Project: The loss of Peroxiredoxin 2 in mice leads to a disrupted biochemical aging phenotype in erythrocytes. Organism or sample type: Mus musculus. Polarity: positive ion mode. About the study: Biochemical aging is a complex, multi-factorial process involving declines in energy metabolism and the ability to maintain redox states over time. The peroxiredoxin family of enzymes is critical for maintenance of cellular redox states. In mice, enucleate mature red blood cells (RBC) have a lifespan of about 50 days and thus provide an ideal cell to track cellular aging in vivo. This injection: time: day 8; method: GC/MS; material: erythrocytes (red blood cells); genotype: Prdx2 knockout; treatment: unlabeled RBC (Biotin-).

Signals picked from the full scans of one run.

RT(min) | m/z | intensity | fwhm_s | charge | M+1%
3.37 | 203.2 | 1.2e6 | 1 | - | -
3.37 | 66.1 | 7.5e5 | 1 | - | -
3.37 | 131.0 | 5.5e5 | 1 | - | -
3.37 | 114.1 | 5.1e5 | 1 | - | -
3.38 | 170.1 | 7.7e5 | 1 | 1 | 5
3.38 | 120.1 | 5.5e5 | 1 | 1 | 9
3.38 | 85.2 | 5.9e5 | 2 | - | -
3.39 | 58.1 | 1.1e7 | 1 | - | -
3.39 | 101.1 | 9.3e6 | 1 | - | -
3.39 | 86.1 | 4.4e6 | 1 | - | -
3.39 | 72.1 | 3.3e6 | 3 | - | -
3.39 | 56.1 | 1.1e6 | 1 | - | -
3.40 | 115.4 | 6.8e5 | 1 | - | -
3.40 | 73.0 | 2.8e7 | 1 | 1 | 11
3.40 | 70.1 | 2.0e7 | 1 | 1 | 6
3.40 | 144.1 | 1.3e7 | 1 | 1 | 12
3.40 | 159.1 | 7.4e6 | 1 | - | -
3.40 | 116.1 | 5.3e6 | 1 | 1 | 10
3.40 | 158.1 | 2.4e6 | 1 | - | -
3.40 | 160.2 | 1.9e6 | 1 | - | -
3.40 | 59.1 | 1.9e6 | 1 | - | -
3.40 | 103.1 | 1.4e6 | 1 | - | -
3.40 | 100.1 | 9.6e5 | 2 | - | -
3.40 | 142.2 | 8.2e5 | 1 | - | -
3.40 | 143.1 | 7.6e5 | 1 | - | -
3.40 | 55.1 | 5.7e5 | 1 | - | -
3.40 | 174.2 | 5.6e5 | 1 | - | -
3.40 | 57.1 | 5.4e5 | 1 | - | -
3.40 | 61.1 | 5.2e5 | 2 | - | -
3.40 | 87.1 | 5.0e5 | 1 | - | -
3.40 | 157.2 | 4.9e5 | 1 | - | -
3.40 | 114.9 | 4.5e5 | 1 | - | -
3.40 | 161.1 | 4.3e5 | 1 | 1 | 10
3.40 | 60.1 | 4.1e5 | 1 | - | -
3.41 | 102.1 | 4.6e6 | 1 | - | -
3.41 | 69.1 | 3.2e6 | 1 | - | -
3.41 | 68.1 | 1.0e6 | 1 | - | -
3.41 | 131.1 | 5.9e5 | 1 | - | -
3.41 | 64.5 | 5.5e5 | 1 | - | -
3.44 | 130.1 | 4.4e6 | 1 | 1 | 13
